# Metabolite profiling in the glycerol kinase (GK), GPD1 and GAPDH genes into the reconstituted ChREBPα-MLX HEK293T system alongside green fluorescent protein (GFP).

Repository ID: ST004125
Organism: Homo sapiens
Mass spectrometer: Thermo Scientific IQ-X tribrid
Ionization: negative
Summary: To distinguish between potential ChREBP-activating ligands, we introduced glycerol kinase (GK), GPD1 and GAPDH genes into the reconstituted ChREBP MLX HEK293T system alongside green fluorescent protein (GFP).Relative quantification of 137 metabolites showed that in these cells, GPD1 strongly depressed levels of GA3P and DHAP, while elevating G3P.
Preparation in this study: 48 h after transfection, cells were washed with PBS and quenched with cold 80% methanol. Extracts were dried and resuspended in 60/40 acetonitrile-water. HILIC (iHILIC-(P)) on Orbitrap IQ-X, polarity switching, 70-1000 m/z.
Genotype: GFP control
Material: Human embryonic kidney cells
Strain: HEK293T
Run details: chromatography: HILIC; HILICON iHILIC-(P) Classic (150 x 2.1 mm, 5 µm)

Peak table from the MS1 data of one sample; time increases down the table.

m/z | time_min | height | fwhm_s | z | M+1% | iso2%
205.035 | 10.26 | 8.8e4 | 8 | 1 | 6 | -
134.895 | 10.26 | 1.8e4 | 13 | - | - | -
116.900 | 10.26 | 1.3e4 | 19 | - | - | -
116.960 | 10.29 | 1.4e5 | 33 | - | - | -
112.986 | 10.29 | 1.3e5 | 16 | - | - | -
116.928 | 10.29 | 2.4e4 | 14 | - | - | -
773.196 | 10.29 | 1.9e4 | 6 | - | - | -
423.125 | 10.29 | 1.3e4 | 8 | - | - | -
126.031 | 10.31 | 3.5e4 | 16 | - | - | -
303.458 | 10.31 | 3.0e4 | 8 | 2 | 28 | -
89.021 | 10.31 | 2.5e4 | 23 | - | - | -
172.958 | 10.31 | 2.3e4 | 14 | - | - | -
585.954 | 10.31 | 2.1e4 | 8 | - | - | -
607.923 | 10.31 | 2.0e4 | 8 | 1 | 27 | -
96.977 | 10.34 | 2.4e4 | 16 | - | - | -
409.109 | 10.34 | 1.5e4 | 6 | - | - | -
386.033 | 10.34 | 1.2e4 | 8 | - | - | -
131.035 | 10.37 | 2.8e4 | 278 | - | - | -
161.009 | 10.39 | 1.1e5 | 6 | - | - | -
73.029 | 10.39 | 4.6e4 | 9 | - | - | -
99.009 | 10.39 | 2.4e4 | 14 | - | - | -
338.005 | 10.39 | 1.9e4 | 14 | - | - | -
376.944 | 10.45 | 6.9e4 | 16 | 1 | 9 | 8
304.078 | 10.45 | 6.9e4 | 8 | 1 | 10 | -
338.970 | 10.45 | 3.6e4 | 9 | - | - | -
716.940 | 10.45 | 3.2e4 | 13 | 1 | 17 | -
286.068 | 10.45 | 2.8e4 | 9 | 1 | 11 | -
700.962 | 10.45 | 1.7e4 | 13 | - | - | -
391.032 | 10.45 | 1.4e4 | 6 | - | - | -
678.984 | 10.47 | 1.7e5 | 9 | 1 | 15 | 6
154.998 | 10.47 | 8.1e4 | 11 | 1 | 6 | -
272.973 | 10.47 | 7.0e4 | 8 | 2 | 21 | -
169.492 | 10.47 | 4.2e4 | 9 | 2 | 28 | -
421.467 | 10.47 | 3.9e4 | 8 | 2 | 26 | -
259.022 | 10.47 | 3.6e4 | 9 | - | - | -
821.972 | 10.47 | 3.4e4 | 8 | 1 | 21 | -
360.970 | 10.47 | 3.4e4 | 16 | 1 | 9 | -
546.952 | 10.47 | 2.1e4 | 8 | 1 | 22 | -
84.747 | 10.47 | 1.9e4 | 9 | - | - | -
264.975 | 10.47 | 1.6e4 | 8 | 2 | 22 | -
360.958 | 10.47 | 1.5e4 | 9 | - | - | -
84.748 | 10.47 | 1.5e4 | 9 | - | - | -
138.980 | 10.47 | 1.3e4 | 9 | - | - | -
241.012 | 10.47 | 1.3e4 | 11 | - | - | -
503.946 | 10.50 | 1.3e5 | 9 | 1 | 23 | 14
252.469 | 10.50 | 3.9e4 | 8 | - | - | -
402.011 | 10.50 | 3.8e4 | 9 | - | - | -
267.445 | 10.50 | 2.1e4 | 6 | - | - | -
519.932 | 10.50 | 2.1e4 | 9 | - | - | -
281.480 | 10.50 | 2.0e4 | 9 | - | - | -
843.942 | 10.50 | 1.9e4 | 8 | 1 | 31 | -
492.962 | 10.50 | 1.7e4 | 6 | - | - | -
521.957 | 10.50 | 1.5e4 | 9 | - | - | -
110.036 | 10.50 | 1.5e4 | 11 | - | - | -
89.021 | 10.50 | 1.3e4 | 11 | - | - | -
74.025 | 10.52 | 8.7e4 | 14 | - | - | -
264.952 | 10.52 | 2.1e4 | 9 | - | - | -
398.955 | 10.52 | 1.9e4 | 16 | - | - | -
247.963 | 10.52 | 1.5e4 | 8 | - | - | -
304.941 | 10.55 | 2.4e4 | 13 | - | - | -
96.960 | 10.55 | 2.4e4 | 17 | - | - | -
149.987 | 10.55 | 1.7e4 | 8 | - | - | -
82.066 | 10.58 | 9.5e4 | 9 | 1 | 6 | -
230.013 | 10.58 | 6.5e4 | 9 | 1 | 9 | -
170.046 | 10.58 | 6.4e4 | 11 | 1 | 8 | -
160.044 | 10.58 | 4.9e4 | 11 | - | - | -
100.040 | 10.60 | 5.3e4 | 130 | 1 | 6 | -
126.031 | 10.63 | 3.4e4 | 8 | - | - | -
111.020 | 10.63 | 3.0e4 | 14 | - | - | -
210.540 | 10.63 | 2.4e4 | 8 | - | - | -
183.996 | 10.65 | 4.6e4 | 9 | - | - | -
406.955 | 10.65 | 1.3e4 | 8 | - | - | -
129.019 | 10.68 | 1.4e5 | 9 | - | - | -
112.986 | 10.68 | 1.3e5 | 9 | - | - | -
147.030 | 10.68 | 1.0e5 | 10 | 1 | 5 | -
143.916 | 10.68 | 2.8e4 | 14 | - | - | -
230.530 | 10.68 | 1.6e4 | 6 | - | - | -
293.997 | 10.71 | 1.9e4 | 24 | - | - | -
294.993 | 10.73 | 6.6e4 | 24 | 1 | 8 | 5
89.021 | 10.73 | 2.0e4 | 13 | - | - | -
133.014 | 10.76 | 1.2e5 | 9 | 1 | 4 | -
616.982 | 10.76 | 4.3e4 | 9 | 1 | 21 | -
113.024 | 10.76 | 4.1e4 | 17 | - | - | -
289.010 | 10.76 | 2.1e4 | 8 | - | - | -
601.008 | 10.76 | 2.0e4 | 8 | - | - | -
372.970 | 10.76 | 2.0e4 | 19 | - | - | -
654.938 | 10.76 | 1.7e4 | 8 | - | - | -
177.004 | 10.76 | 1.3e4 | 9 | - | - | -
115.004 | 10.79 | 5.7e4 | 13 | - | - | -
120.996 | 10.79 | 2.7e4 | 8 | - | - | -
638.964 | 10.79 | 1.7e4 | 8 | - | - | -
94.983 | 10.79 | 1.6e4 | 14 | - | - | -
101.024 | 10.81 | 1.1e5 | 14 | - | - | -
132.868 | 10.81 | 2.5e4 | 6 | - | - | -
106.944 | 10.81 | 1.8e4 | 5 | - | - | -
134.865 | 10.81 | 1.7e4 | 6 | - | - | -
116.960 | 10.84 | 1.6e5 | 22 | - | - | -
96.977 | 10.84 | 2.9e4 | 17 | - | - | -
131.994 | 10.84 | 2.6e4 | 8 | - | - | -
87.045 | 10.84 | 2.0e4 | 259 | - | - | -
176.843 | 10.84 | 1.8e4 | 21 | - | - | -
126.031 | 10.87 | 4.2e4 | 19 | - | - | -
143.035 | 10.87 | 3.4e4 | 194 | - | - | -
404.131 | 10.87 | 3.0e4 | 8 | - | - | -
145.014 | 10.87 | 2.9e4 | 9 | - | - | -
233.030 | 10.87 | 2.9e4 | 6 | - | - | -
226.980 | 10.87 | 1.6e4 | 8 | - | - | -
605.205 | 10.87 | 1.4e4 | 8 | - | - | -
272.992 | 10.89 | 3.6e4 | 9 | - | - | -
132.030 | 10.89 | 2.6e4 | 9 | - | - | -
89.021 | 10.89 | 2.3e4 | 14 | - | - | -
390.115 | 10.89 | 2.1e4 | 9 | - | - | -
482.038 | 10.89 | 1.7e4 | 8 | - | - | -
429.020 | 10.89 | 1.6e4 | 9 | - | - | -
175.036 | 10.92 | 1.9e4 | 9 | - | - | -
442.016 | 10.95 | 8.4e4 | 8 | 1 | 13 | -
388.944 | 10.95 | 6.4e4 | 9 | 1 | 7 | -
532.967 | 10.95 | 5.8e4 | 8 | 2 | 43 | -
559.937 | 10.95 | 5.4e4 | 11 | 1 | 14 | 9
90.971 | 10.95 | 3.3e4 | 13 | - | - | -
272.472 | 10.95 | 3.1e4 | 9 | 2 | 19 | -
74.994 | 10.95 | 2.9e4 | 13 | 1 | 13 | 17
551.945 | 10.95 | 2.0e4 | 8 | 2 | 39 | -
603.973 | 10.95 | 1.8e4 | 9 | 1 | 26 | -
463.986 | 10.95 | 1.4e4 | 8 | - | - | -
641.929 | 10.95 | 1.3e4 | 11 | - | - | -
176.936 | 10.95 | 1.3e4 | 24 | - | - | -
565.934 | 10.95 | 1.2e4 | 11 | - | - | -
581.908 | 10.97 | 3.0e4 | 11 | 1 | 26 | 22
246.062 | 11.00 | 2.0e4 | 9 | - | - | -
376.099 | 11.00 | 1.5e4 | 11 | - | - | -
438.082 | 11.02 | 1.3e4 | 6 | - | - | -
549.050 | 11.02 | 1.2e4 | 9 | - | - | -
94.993 | 11.05 | 5.0e4 | 28 | - | - | -
97.029 | 11.05 | 2.4e4 | 254 | - | - | -
362.084 | 11.05 | 2.2e4 | 6 | - | - | -
134.895 | 11.08 | 5.3e4 | 19 | - | - | -
201.135 | 11.08 | 4.7e4 | 11 | 1 | 12 | 11
126.031 | 11.08 | 4.2e4 | 8 | - | - | -
125.024 | 11.08 | 3.6e4 | 254 | - | - | -
136.892 | 11.08 | 1.6e4 | 19 | - | - | -
210.991 | 11.08 | 1.6e4 | 8 | - | - | -
195.905 | 11.10 | 4.0e4 | 32 | - | - | -
176.843 | 11.10 | 2.7e4 | 16 | - | - | -
192.911 | 11.10 | 1.3e4 | 32 | - | - | -
174.988 | 11.10 | 1.3e4 | 8 | - | - | -
101.024 | 11.13 | 1.1e5 | 22 | - | - | -
116.928 | 11.13 | 1.0e5 | 33 | - | - | -
121.029 | 11.13 | 7.8e4 | 254 | 1 | 8 | -
272.883 | 11.13 | 4.4e4 | 32 | - | - | -
82.030 | 11.13 | 3.4e4 | 256 | - | - | -
96.977 | 11.16 | 3.5e4 | 10 | - | - | -
178.843 | 11.16 | 1.9e4 | 16 | - | - | -
116.900 | 11.16 | 1.4e4 | 24 | - | - | -
208.934 | 11.18 | 8.2e4 | 30 | - | - | -
286.912 | 11.18 | 2.1e4 | 27 | - | - | -
180.840 | 11.18 | 1.5e4 | 16 | - | - | -
112.986 | 11.21 | 1.6e5 | 54 | 1 | 2 | 3
98.967 | 11.21 | 1.1e5 | 62 | - | - | -
210.931 | 11.21 | 3.3e4 | 30 | - | - | -
232.924 | 11.21 | 2.4e4 | 29 | - | - | -
71.014 | 11.21 | 1.8e4 | 63 | - | - | -
235.953 | 11.21 | 1.7e4 | 29 | - | - | -
72.009 | 11.24 | 1.3e4 | 252 | - | - | -
165.019 | 11.26 | 8.5e4 | 36 | 1 | 9 | -
102.056 | 11.26 | 5.3e4 | 259 | - | - | -
170.997 | 11.26 | 2.7e4 | 35 | - | - | -
209.009 | 11.29 | 2.4e4 | 8 | - | - | -
80.965 | 11.32 | 7.4e4 | 256 | - | - | -
94.983 | 11.32 | 2.4e4 | 22 | - | - | -
124.007 | 11.32 | 1.8e4 | 30 | - | - | -
101.024 | 11.37 | 1.1e5 | 27 | - | - | -
126.905 | 11.37 | 5.2e4 | 259 | - | - | -
115.040 | 11.37 | 3.0e4 | 281 | - | - | -
114.933 | 11.37 | 1.9e4 | 8 | - | - | -
132.868 | 11.40 | 3.1e4 | 18 | - | - | -
134.865 | 11.40 | 2.2e4 | 18 | - | - | -
123.056 | 11.40 | 1.5e4 | 282 | - | - | -
149.994 | 11.40 | 1.2e4 | 302 | - | - | -
128.072 | 11.40 | 1.2e4 | 30 | - | - | -
90.028 | 11.42 | 1.3e5 | 232 | - | - | -
154.947 | 11.42 | 3.1e4 | 29 | - | - | -
220.887 | 11.42 | 1.8e4 | 30 | - | - | -
126.031 | 11.45 | 4.6e4 | 30 | - | - | -
236.861 | 11.45 | 1.4e4 | 30 | - | - | -
327.181 | 11.45 | 1.3e4 | 30 | 1 | 25 | -
306.171 | 11.45 | 1.2e4 | 30 | - | - | -
172.958 | 11.48 | 1.2e5 | 29 | - | - | -
99.020 | 11.48 | 1.7e4 | 254 | - | - | -
173.957 | 11.48 | 1.4e4 | 27 | - | - | -
224.165 | 11.48 | 1.3e4 | 25 | - | - | -
309.170 | 11.48 | 1.2e4 | 30 | - | - | -
117.929 | 11.48 | 1.2e4 | 33 | - | - | -
99.009 | 11.50 | 1.4e4 | 33 | - | - | -
473.038 | 11.53 | 5.1e4 | 8 | 1 | 14 | -
204.034 | 11.53 | 2.8e4 | 8 | - | - | -
236.015 | 11.53 | 2.5e4 | 8 | - | - | -
116.900 | 11.53 | 1.6e4 | 14 | - | - | -
110.025 | 11.58 | 1.3e5 | 5 | 1 | 6 | -
129.019 | 11.58 | 2.3e4 | 22 | - | - | -
